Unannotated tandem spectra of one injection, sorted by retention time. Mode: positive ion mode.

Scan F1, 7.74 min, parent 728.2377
BIG PEAKS, > 40 %: m/z 339.2907 / 390.2785
MID-SIZE PEAKS, 10–40 %: m/z 587.5421
SMALL PEAKS, ≤ 10 %: m/z 292.2990 / 337.2722 / 392.3065 / 462.2872 / 462.3096 / 710.5575 / 710.5989

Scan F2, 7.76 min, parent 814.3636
BIG PEAKS, > 40 %: m/z 184.0731
MID-SIZE PEAKS, 10–40 %: m/z 185.0759
SMALL PEAKS, ≤ 10 %: m/z 125.0002 / 796.6718 / 812.0792

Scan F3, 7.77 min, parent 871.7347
BIG PEAKS, > 40 %: m/z 813.6818
MID-SIZE PEAKS, 10–40 %: m/z 184.0733 / 871.7358
SMALL PEAKS, ≤ 10 %: m/z 686.6169

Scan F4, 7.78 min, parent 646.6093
BIG PEAKS, > 40 %: m/z 646.6039
MID-SIZE PEAKS, 10–40 %: m/z 264.2691 / 628.5999
SMALL PEAKS, ≤ 10 %: m/z 252.2685 / 262.2548 / 282.2754 / 290.2889 / 368.4317 / 382.3699 / 616.5933 / 616.6257 / 628.5162

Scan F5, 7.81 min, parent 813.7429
BIG PEAKS, > 40 %: m/z 184.0733
MID-SIZE PEAKS, 10–40 %: m/z 795.6746
SMALL PEAKS, ≤ 10 %: m/z 125.0005 / 633.6231 / 811.0792

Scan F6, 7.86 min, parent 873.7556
BIG PEAKS, > 40 %: m/z 688.6265 / 815.6967
MID-SIZE PEAKS, 10–40 %: m/z 184.0723
SMALL PEAKS, ≤ 10 %: m/z 687.6246

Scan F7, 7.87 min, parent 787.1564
BIG PEAKS, > 40 %: m/z 768.6598
MID-SIZE PEAKS, 10–40 %: m/z 184.0733 / 264.2693 / 265.2705 / 606.6069 / 769.6621
SMALL PEAKS, ≤ 10 %: m/z 266.2770 / 588.5888 / 604.6022 / 605.5988 / 624.6210

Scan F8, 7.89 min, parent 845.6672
BIG PEAKS, > 40 %: m/z 828.6864 / 845.6712
MID-SIZE PEAKS, 10–40 %: m/z 648.6287 / 666.6357
SMALL PEAKS, ≤ 10 %: m/z 184.0736 / 185.0771 / 186.0802 / 630.6126 / 660.5952 / 787.6722 / 810.6802

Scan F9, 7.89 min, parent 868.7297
BIG PEAKS, > 40 %: m/z 868.7276
MID-SIZE PEAKS, 10–40 %: m/z 630.6166 / 792.6703
SMALL PEAKS, ≤ 10 %: m/z 59.0636 / 184.0737 / 264.2694 / 612.6066 / 648.6294 / 810.6807 / 865.9485

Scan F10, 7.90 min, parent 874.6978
BIG PEAKS, > 40 %: m/z 689.6434
MID-SIZE PEAKS, 10–40 %: m/z 816.6509

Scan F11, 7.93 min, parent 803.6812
BIG PEAKS, > 40 %: m/z 641.6254 / 803.6831
MID-SIZE PEAKS, 10–40 %: m/z 184.0734 / 623.6143
SMALL PEAKS, ≤ 10 %: m/z 185.0758 / 186.0777 / 605.6039 / 622.6080 / 640.6197 / 785.6696

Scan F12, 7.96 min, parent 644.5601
BIG PEAKS, > 40 %: m/z 627.5322 / 644.5553
MID-SIZE PEAKS, 10–40 %: m/z 293.2319 / 311.2403 / 361.2696 / 385.2766 / 387.2946 / 609.5220
SMALL PEAKS, ≤ 10 %: m/z 131.0856 / 169.1032 / 185.1376 / 211.1461 / 227.1834 / 229.1604 / 266.2777 / 283.2098 / 299.2902 / 329.2434 / 361.2878 / 577.5292 / 626.6064 / 627.4665

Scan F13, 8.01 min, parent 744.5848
BIG PEAKS, > 40 %: m/z 744.5848
MID-SIZE PEAKS, 10–40 %: m/z 339.2871 / 406.3071
SMALL PEAKS, ≤ 10 %: m/z 83.0849 / 149.1291 / 184.0743 / 308.3393 / 321.3212 / 325.2756 / 341.3003 / 353.3098 / 367.3204 / 367.3454 / 378.2820 / 390.2570 / 392.2932 / 462.2930 / 603.5259 / 603.5550 / 603.6024 / 629.5597 / 684.5038

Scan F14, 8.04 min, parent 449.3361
BIG PEAKS, > 40 %: m/z 59.0633 / 449.3330
SMALL PEAKS, ≤ 10 %: m/z 419.3336

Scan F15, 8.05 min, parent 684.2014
BIG PEAKS, > 40 %: m/z 684.2054
MID-SIZE PEAKS, 10–40 %: m/z 341.0165 / 355.0699 / 429.0878
SMALL PEAKS, ≤ 10 %: m/z 147.0656 / 207.0349 / 221.0843 / 266.9981 / 281.0505 / 295.1068 / 324.9823 / 400.9880 / 475.0100 / 667.5107 / 681.9975

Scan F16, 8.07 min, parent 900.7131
BIG PEAKS, > 40 %: m/z 842.6611
MID-SIZE PEAKS, 10–40 %: m/z 715.6585
SMALL PEAKS, ≤ 10 %: m/z 184.0738

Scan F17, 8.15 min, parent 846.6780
BIG PEAKS, > 40 %: m/z 811.6823 / 829.6933 / 846.6701
MID-SIZE PEAKS, 10–40 %: m/z 631.6235 / 649.6323 / 661.6115
SMALL PEAKS, ≤ 10 %: m/z 264.2692 / 630.6110 / 648.6268 / 667.6416 / 788.6190

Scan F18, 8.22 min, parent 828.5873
BIG PEAKS, > 40 %: m/z 630.6151 / 648.6257 / 810.6774
MID-SIZE PEAKS, 10–40 %: m/z 264.2681 / 618.6165 / 666.6394
SMALL PEAKS, ≤ 10 %: m/z 252.2684 / 282.2782 / 384.3833 / 632.6320

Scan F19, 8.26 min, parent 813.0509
BIG PEAKS, > 40 %: m/z 632.6298 / 794.6837
MID-SIZE PEAKS, 10–40 %: m/z 264.2677 / 614.6182 / 650.6390
SMALL PEAKS, ≤ 10 %: m/z 265.2716 / 282.2782 / 631.6199

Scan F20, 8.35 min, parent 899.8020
BIG PEAKS, > 40 %: m/z 794.6811 / 899.7988
MID-SIZE PEAKS, 10–40 %: m/z 632.6367 / 812.6940
SMALL PEAKS, ≤ 10 %: m/z 88.1142 / 264.2673 / 508.5451 / 614.6052 / 650.6340 / 714.6501 / 839.7001

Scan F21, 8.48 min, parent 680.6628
BIG PEAKS, > 40 %: m/z 663.4523
MID-SIZE PEAKS, 10–40 %: m/z 383.3153 / 407.3139 / 495.2632 / 551.3231 / 575.4995 / 607.3882 / 680.6598
SMALL PEAKS, ≤ 10 %: m/z 59.0633 / 381.3027 / 409.3296 / 439.2004 / 662.6498

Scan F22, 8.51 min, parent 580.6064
BIG PEAKS, > 40 %: m/z 580.6006
MID-SIZE PEAKS, 10–40 %: m/z 268.2958 / 301.1410 / 302.1429 / 522.5591 / 562.5912
SMALL PEAKS, ≤ 10 %: m/z 59.0635 / 284.2859 / 286.3067 / 312.3237 / 506.5299 / 517.4587 / 545.5629 / 548.5557 / 548.5805 / 563.5760

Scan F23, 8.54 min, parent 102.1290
BIG PEAKS, > 40 %: m/z 60.0479 / 102.1287
MID-SIZE PEAKS, 10–40 %: m/z 60.0838
SMALL PEAKS, ≤ 10 %: m/z 58.0677

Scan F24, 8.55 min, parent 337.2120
BIG PEAKS, > 40 %: m/z 59.0626 / 337.2144
SMALL PEAKS, ≤ 10 %: m/z 59.0867 / 279.0867

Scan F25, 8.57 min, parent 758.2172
BIG PEAKS, > 40 %: m/z 758.2167
MID-SIZE PEAKS, 10–40 %: m/z 281.0513 / 503.1042
SMALL PEAKS, ≤ 10 %: m/z 147.0641 / 184.0687 / 184.0796 / 207.0269 / 221.0838 / 326.9547 / 326.9751 / 341.0194 / 355.0670 / 367.3199 / 369.1150 / 415.0394 / 429.0871 / 475.0034

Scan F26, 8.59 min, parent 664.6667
BIG PEAKS, > 40 %: m/z 496.2689 / 608.3923 / 646.6482 / 664.6682
MID-SIZE PEAKS, 10–40 %: m/z 264.2696 / 495.2679 / 552.3291 / 606.6135
SMALL PEAKS, ≤ 10 %: m/z 59.0637 / 282.2775 / 341.2999 / 363.2920 / 384.1459 / 439.2024 / 440.2055 / 549.4758 / 551.3190 / 551.3450 / 607.3837 / 628.6483 / 629.5328 / 629.5671

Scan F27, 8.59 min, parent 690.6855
BIG PEAKS, > 40 %: m/z 369.3353 / 575.4941 / 673.5606
MID-SIZE PEAKS, 10–40 %: m/z 59.0619 / 203.1769 / 287.2369 / 341.3104 / 361.2704 / 389.2934 / 655.5449 / 655.5760 / 672.6092 / 673.5994 / 673.6327 / 688.4491
SMALL PEAKS, ≤ 10 %: m/z 254.2477 / 269.2273 / 315.2709 / 341.2928 / 389.3100 / 575.5208 / 632.6493

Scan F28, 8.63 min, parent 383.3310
BIG PEAKS, > 40 %: m/z 301.1387 / 383.3310
SMALL PEAKS, ≤ 10 %: m/z 81.0718 / 133.1015

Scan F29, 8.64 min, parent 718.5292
BIG PEAKS, > 40 %: m/z 282.2800 / 339.2907 / 439.5075 / 577.5174 / 603.5344
MID-SIZE PEAKS, 10–40 %: m/z 308.2921 / 313.2712 / 419.3576 / 438.5114 / 440.5012 / 440.5334 / 683.5933 / 700.5308 / 701.5257 / 701.5883
SMALL PEAKS, ≤ 10 %: m/z 184.0729 / 337.2758 / 419.3349 / 577.4908 / 599.4797 / 603.4974 / 683.5698

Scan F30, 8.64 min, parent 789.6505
BIG PEAKS, > 40 %: m/z 184.0730 / 648.6336
MID-SIZE PEAKS, 10–40 %: m/z 396.3548 / 604.5377
SMALL PEAKS, ≤ 10 %: m/z 185.0767 / 393.2859 / 394.3115 / 395.3489 / 397.3571 / 398.3577 / 603.5403 / 647.6353

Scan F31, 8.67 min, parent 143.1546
BIG PEAKS, > 40 %: m/z 143.1545
MID-SIZE PEAKS, 10–40 %: m/z 59.0647 / 101.1091 / 102.0928
SMALL PEAKS, ≤ 10 %: m/z 60.0487 / 84.0838 / 125.1060

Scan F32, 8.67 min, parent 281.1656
BIG PEAKS, > 40 %: m/z 149.0233 / 150.0253 / 151.0283
MID-SIZE PEAKS, 10–40 %: m/z 207.0906 / 281.1637
SMALL PEAKS, ≤ 10 %: m/z 121.0267 / 205.0837 / 206.0868

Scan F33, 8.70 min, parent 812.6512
BIG PEAKS, > 40 %: m/z 794.6842 / 812.6609
MID-SIZE PEAKS, 10–40 %: m/z 264.2676 / 421.3654 / 423.3815 / 632.6310
SMALL PEAKS, ≤ 10 %: m/z 390.2761 / 392.2873 / 614.6234 / 627.5342 / 650.6384 / 671.6315

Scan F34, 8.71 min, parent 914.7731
BIG PEAKS, > 40 %: m/z 914.7658
MID-SIZE PEAKS, 10–40 %: m/z 856.7072
SMALL PEAKS, ≤ 10 %: m/z 59.0640 / 184.0729 / 279.0972 / 729.6599 / 773.7045 / 794.6802 / 811.5443 / 813.7244 / 827.5404 / 827.5688 / 838.7117 / 838.7516 / 854.5519 / 854.6078 / 856.6665 / 856.7540 / 879.6999 / 911.7828

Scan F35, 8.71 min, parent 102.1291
BIG PEAKS, > 40 %: m/z 60.0480 / 102.1294
MID-SIZE PEAKS, 10–40 %: m/z 60.0849
SMALL PEAKS, ≤ 10 %: m/z 58.0681 / 74.0989

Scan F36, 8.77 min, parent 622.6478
BIG PEAKS, > 40 %: m/z 622.6389
MID-SIZE PEAKS, 10–40 %: m/z 604.5809 / 604.6268
SMALL PEAKS, ≤ 10 %: m/z 153.1670 / 264.2702 / 266.2736 / 267.2937 / 339.2859 / 539.2234 / 586.6050 / 604.6578 / 604.6824 / 605.5903

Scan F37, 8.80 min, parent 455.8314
BIG PEAKS, > 40 %: m/z 321.2089
MID-SIZE PEAKS, 10–40 %: m/z 407.3190 / 455.8356
SMALL PEAKS, ≤ 10 %: m/z 354.4147

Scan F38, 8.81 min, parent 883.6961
BIG PEAKS, > 40 %: m/z 872.7084
MID-SIZE PEAKS, 10–40 %: m/z 883.6988
SMALL PEAKS, ≤ 10 %: m/z 184.0728 / 711.6222 / 835.6241 / 873.7056

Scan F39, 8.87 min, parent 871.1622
BIG PEAKS, > 40 %: m/z 184.0733 / 871.1571
MID-SIZE PEAKS, 10–40 %: m/z 689.6473 / 690.6476
SMALL PEAKS, ≤ 10 %: m/z 504.3408 / 590.4591 / 683.3198 / 685.6118 / 686.4678 / 686.6174 / 691.6790 / 708.5137 / 727.3838 / 765.6996 / 825.5645 / 846.7066 / 847.7089 / 849.6493 / 852.7377 / 868.5904 / 868.6734 / 869.5958

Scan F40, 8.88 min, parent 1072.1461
BIG PEAKS, > 40 %: m/z 536.5736 / 1072.1365
SMALL PEAKS, ≤ 10 %: m/z 452.5216 / 1054.7795

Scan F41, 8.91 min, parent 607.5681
BIG PEAKS, > 40 %: m/z 607.5651
SMALL PEAKS, ≤ 10 %: m/z 88.1107 / 123.1194 / 256.2673 / 267.2684 / 267.2814 / 268.3014 / 284.2933 / 312.3256 / 339.2862 / 340.3586 / 383.1404 / 439.1998 / 452.5286 / 492.5444 / 495.2653 / 520.5450 / 548.5679 / 549.5772 / 551.3278 / 589.6211 / 590.6166

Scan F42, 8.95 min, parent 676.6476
BIG PEAKS, > 40 %: m/z 398.4335 / 658.6482
MID-SIZE PEAKS, 10–40 %: m/z 292.3021 / 315.2659 / 393.3433 / 641.5889 / 659.5914 / 659.6143
SMALL PEAKS, ≤ 10 %: m/z 264.2660 / 264.2797 / 269.2286 / 290.2869 / 297.2667 / 361.2764 / 389.2962 / 391.3170 / 640.6518 / 659.6483 / 672.6240

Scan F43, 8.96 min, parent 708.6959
BIG PEAKS, > 40 %: m/z 708.6934
MID-SIZE PEAKS, 10–40 %: m/z 407.3148 / 409.3329 / 411.3452 / 603.5330
SMALL PEAKS, ≤ 10 %: m/z 59.0635 / 263.2375 / 435.3510 / 575.4990 / 632.6244

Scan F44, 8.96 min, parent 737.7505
BIG PEAKS, > 40 %: m/z 737.7486
MID-SIZE PEAKS, 10–40 %: m/z 88.1146 / 632.6375 / 702.5889 / 720.5208
SMALL PEAKS, ≤ 10 %: m/z 59.0648 / 178.9990 / 179.9982 / 184.0790 / 264.2666 / 431.2784 / 432.2731 / 436.3513 / 438.3622 / 579.5182 / 604.5248 / 632.6066 / 650.6393 / 677.5339 / 684.5772 / 720.5627 / 720.5848

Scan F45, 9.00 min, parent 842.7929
BIG PEAKS, > 40 %: m/z 452.5170
MID-SIZE PEAKS, 10–40 %: m/z 184.0729 / 662.6794 / 680.6895

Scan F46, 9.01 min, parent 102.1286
BIG PEAKS, > 40 %: m/z 60.0478 / 102.1290
MID-SIZE PEAKS, 10–40 %: m/z 60.0840
SMALL PEAKS, ≤ 10 %: m/z 58.0679

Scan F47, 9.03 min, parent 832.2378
BIG PEAKS, > 40 %: m/z 690.6490 / 832.2359
MID-SIZE PEAKS, 10–40 %: m/z 355.0665 / 691.6466
SMALL PEAKS, ≤ 10 %: m/z 147.0669 / 184.0703 / 221.0843 / 281.0506 / 341.0114 / 341.0278 / 429.0794 / 429.0952 / 503.1126 / 647.5884 / 689.6472 / 810.6133

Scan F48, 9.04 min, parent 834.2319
BIG PEAKS, > 40 %: m/z 834.2380
MID-SIZE PEAKS, 10–40 %: m/z 355.0731
SMALL PEAKS, ≤ 10 %: m/z 184.0744 / 221.0842 / 222.0846 / 269.0011 / 281.0515 / 282.0482 / 283.0641 / 356.0677 / 357.0492 / 357.0711 / 429.0746 / 431.0776 / 503.1072 / 691.6586 / 692.6630 / 693.6496 / 747.4753 / 775.5070 / 817.1990 / 832.0132

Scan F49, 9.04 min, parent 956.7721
BIG PEAKS, > 40 %: m/z 898.7213 / 956.7793
SMALL PEAKS, ≤ 10 %: m/z 184.0699 / 873.7164 / 886.7119

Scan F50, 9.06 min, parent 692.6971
BIG PEAKS, > 40 %: m/z 413.2696 / 414.2704 / 577.5181 / 692.6981
MID-SIZE PEAKS, 10–40 %: m/z 301.1402 / 302.1463
SMALL PEAKS, ≤ 10 %: m/z 59.0637 / 413.4520 / 414.4530 / 634.6318 / 674.6681 / 675.4820

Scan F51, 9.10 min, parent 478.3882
BIG PEAKS, > 40 %: m/z 88.1136 / 478.3881

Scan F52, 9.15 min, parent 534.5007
BIG PEAKS, > 40 %: m/z 534.5025
SMALL PEAKS, ≤ 10 %: m/z 256.3020 / 264.2771 / 268.2921 / 338.3851 / 381.0386 / 439.1114 / 457.2904 / 506.5694 / 516.5392 / 517.2286 / 532.8279

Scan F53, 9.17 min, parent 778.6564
BIG PEAKS, > 40 %: m/z 743.6155 / 778.6664
MID-SIZE PEAKS, 10–40 %: m/z 221.0461 / 473.3238 / 605.5435 / 761.6137
SMALL PEAKS, ≤ 10 %: m/z 59.0627 / 116.1438 / 193.0225 / 237.0454 / 389.2995 / 461.3007 / 473.3467 / 637.5624 / 663.6171 / 696.5956 / 725.6006 / 725.6195 / 731.5834 / 743.5778 / 761.6462 / 761.7246

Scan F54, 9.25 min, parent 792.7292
BIG PEAKS, > 40 %: m/z 792.7342
SMALL PEAKS, ≤ 10 %: m/z 184.0709 / 466.5304 / 605.5436 / 606.5665 / 607.3788 / 607.5480 / 607.5777 / 651.5275 / 677.6551 / 691.6393 / 691.6649 / 696.5756 / 696.5905 / 732.5340 / 732.5552 / 733.5685 / 734.5639 / 734.5896 / 775.5682 / 775.5856 / 790.2235

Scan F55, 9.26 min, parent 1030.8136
BIG PEAKS, > 40 %: m/z 1030.8237
MID-SIZE PEAKS, 10–40 %: m/z 466.5364 / 467.5421
SMALL PEAKS, ≤ 10 %: m/z 935.5678 / 965.6124

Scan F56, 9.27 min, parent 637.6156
BIG PEAKS, > 40 %: m/z 619.6559
MID-SIZE PEAKS, 10–40 %: m/z 268.2995 / 269.3050 / 368.3878 / 369.3911 / 564.6069
SMALL PEAKS, ≤ 10 %: m/z 286.3127 / 287.3144 / 313.2784 / 619.5988 / 637.6081

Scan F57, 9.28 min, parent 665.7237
BIG PEAKS, > 40 %: m/z 564.6068 / 665.7289
MID-SIZE PEAKS, 10–40 %: m/z 102.1283 / 497.2722 / 553.3312 / 578.6293 / 609.3992
SMALL PEAKS, ≤ 10 %: m/z 284.2927 / 440.2023 / 441.2156 / 496.2597 / 496.2902 / 552.3212 / 552.3383 / 607.6439 / 608.3958 / 630.5667 / 647.6496 / 647.6732

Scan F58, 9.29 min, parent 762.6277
BIG PEAKS, > 40 %: m/z 463.3765 / 465.3943 / 491.4102 / 573.4839 / 575.5009 / 601.5178 / 680.6208
MID-SIZE PEAKS, 10–40 %: m/z 184.0739 / 467.4112 / 489.3908 / 517.4184 / 545.4536 / 547.4701 / 745.6255
SMALL PEAKS, ≤ 10 %: m/z 185.0781 / 311.2561 / 435.3591 / 519.4398 / 577.5235 / 702.6148 / 727.6237 / 760.2228

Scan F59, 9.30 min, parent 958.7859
BIG PEAKS, > 40 %: m/z 900.7372 / 958.7929
MID-SIZE PEAKS, 10–40 %: m/z 680.6173
SMALL PEAKS, ≤ 10 %: m/z 184.0726 / 301.1402

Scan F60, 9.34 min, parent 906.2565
BIG PEAKS, > 40 %: m/z 906.2581
MID-SIZE PEAKS, 10–40 %: m/z 355.0706 / 429.0893
SMALL PEAKS, ≤ 10 %: m/z 147.0646 / 207.0306 / 221.0846 / 266.9977 / 281.0513 / 295.1023 / 341.0166 / 400.9840 / 415.0288 / 489.0626 / 503.1068 / 889.2226 / 889.2496

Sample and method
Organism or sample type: Mus musculus
Sample: strain: C57BL/6; treatment: high-fat diet plus streptozotocin; material: dorsal root ganglia; time: 16 weeks of age
Dataset: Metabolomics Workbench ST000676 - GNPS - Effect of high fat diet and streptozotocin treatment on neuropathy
